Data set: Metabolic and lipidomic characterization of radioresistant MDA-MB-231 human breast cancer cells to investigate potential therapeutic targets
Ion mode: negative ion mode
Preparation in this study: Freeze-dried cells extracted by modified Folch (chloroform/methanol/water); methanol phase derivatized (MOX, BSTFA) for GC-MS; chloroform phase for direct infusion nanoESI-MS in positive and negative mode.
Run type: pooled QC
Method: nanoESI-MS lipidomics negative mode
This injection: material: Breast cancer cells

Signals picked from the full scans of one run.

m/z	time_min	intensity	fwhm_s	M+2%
537.8	1.94	1.2e4	3	-
565.8	1.94	1.2e4	2	-
594.5	1.94	1.2e4	2	19
564.8	1.94	9.8e3	2	-
609.3	1.94	9.6e3	2	-
616.2	1.94	8.5e3	2	-
583.5	1.94	8.0e3	2	-
611.5	1.94	8.0e3	2	-
610.6	1.94	7.8e3	2	-
562.7	1.94	7.2e3	2	-
535.9	1.94	7.1e3	2	-
561.8	1.94	7.0e3	2	-
607.5	1.94	6.9e3	2	-
612.4	1.94	6.1e3	2	-
608.3	1.94	5.7e3	2	-
786.3	1.94	5.6e3	2	-
588.5	1.94	5.5e3	2	-
608.7	1.94	5.5e3	2	-
596.6	1.94	5.4e3	2	-
537.0	1.94	5.1e3	2	-
557.9	1.94	4.8e3	2	-
557.5	1.94	4.6e3	2	-
592.6	1.94	4.5e3	2	-
535.2	1.94	4.4e3	3	-
613.3	1.94	4.4e3	2	-
540.0	1.94	4.3e3	2	-
632.4	1.94	4.3e3	3	-
631.1	1.94	3.9e3	2	-
538.6	1.94	3.9e3	2	-
633.4	1.94	3.9e3	2	-
600.5	1.94	3.9e3	2	-
510.3	1.94	3.6e3	3	-
613.9	1.94	3.5e3	2	-
509.6	1.94	3.5e3	3	-
582.4	1.94	3.5e3	2	-
576.8	1.94	3.5e3	2	-
539.4	1.94	3.4e3	3	-
509.2	1.94	3.3e3	3	-
788.3	1.94	3.2e3	2	11
618.3	1.94	3.2e3	2	-
567.4	1.94	3.2e3	5	-
593.7	1.94	3.1e3	2	-
591.6	1.94	3.0e3	2	-
640.1	1.94	3.0e3	3	-
552.6	1.94	3.0e3	2	-
785.7	1.94	3.0e3	2	-
558.6	1.94	2.9e3	2	-
581.6	1.94	2.9e3	3	-
551.1	1.94	2.9e3	2	-
585.9	1.94	3.3e3	2	-
786.1	1.95	1.1e4	1	-
786.6	1.95	8.3e3	1	-
788.1	1.95	6.0e3	1	-
788.8	1.95	5.9e3	1	-
885.7	1.95	4.6e3	1	-
807.7	1.95	4.2e3	1	-
537.2	1.95	4.0e3	1	-
808.3	1.95	3.9e3	1	-
887.7	1.95	3.0e3	1	-
758.5	1.95	2.8e3	1	-
563.8	1.95	1.2e4	0	-
788.5	1.95	8.1e3	1	17
565.6	1.95	7.9e3	1	-
760.7	1.95	7.9e3	1	12
760.3	1.95	7.6e3	1	18
538.0	1.95	7.3e3	1	-
787.7	1.95	7.2e3	0	-
787.4	1.95	7.1e3	1	-
808.0	1.95	6.6e3	1	-
808.5	1.95	6.5e3	1	-
537.6	1.95	6.1e3	1	-
594.8	1.95	5.9e3	1	-
586.6	1.95	5.7e3	1	-
587.7	1.95	5.0e3	0	-
609.5	1.95	4.9e3	1	-
561.8	1.95	4.8e3	1	-
536.0	1.95	4.7e3	1	-
584.8	1.95	4.5e3	1	-
583.5	1.95	4.5e3	1	-
562.8	1.95	4.4e3	1	-
611.5	1.95	4.3e3	1	-
809.4	1.95	4.2e3	1	-
607.7	1.95	4.1e3	1	-
758.9	1.95	4.1e3	1	-
616.6	1.95	3.9e3	1	-
538.9	1.95	3.9e3	1	-
610.6	1.95	3.8e3	1	-
784.6	1.95	3.8e3	1	-
887.8	1.95	3.6e3	1	-
608.5	1.95	3.3e3	1	-
612.6	1.95	3.2e3	1	-
588.8	1.95	3.1e3	1	-
509.9	1.95	3.1e3	1	-
835.7	1.95	3.0e3	1	-
863.6	1.95	3.0e3	1	-
747.7	1.95	3.0e3	1	-
557.7	1.95	3.0e3	1	-
748.0	1.95	3.0e3	1	-
1066.6	1.95	2.9e3	1	-
567.7	1.95	2.8e3	1	-
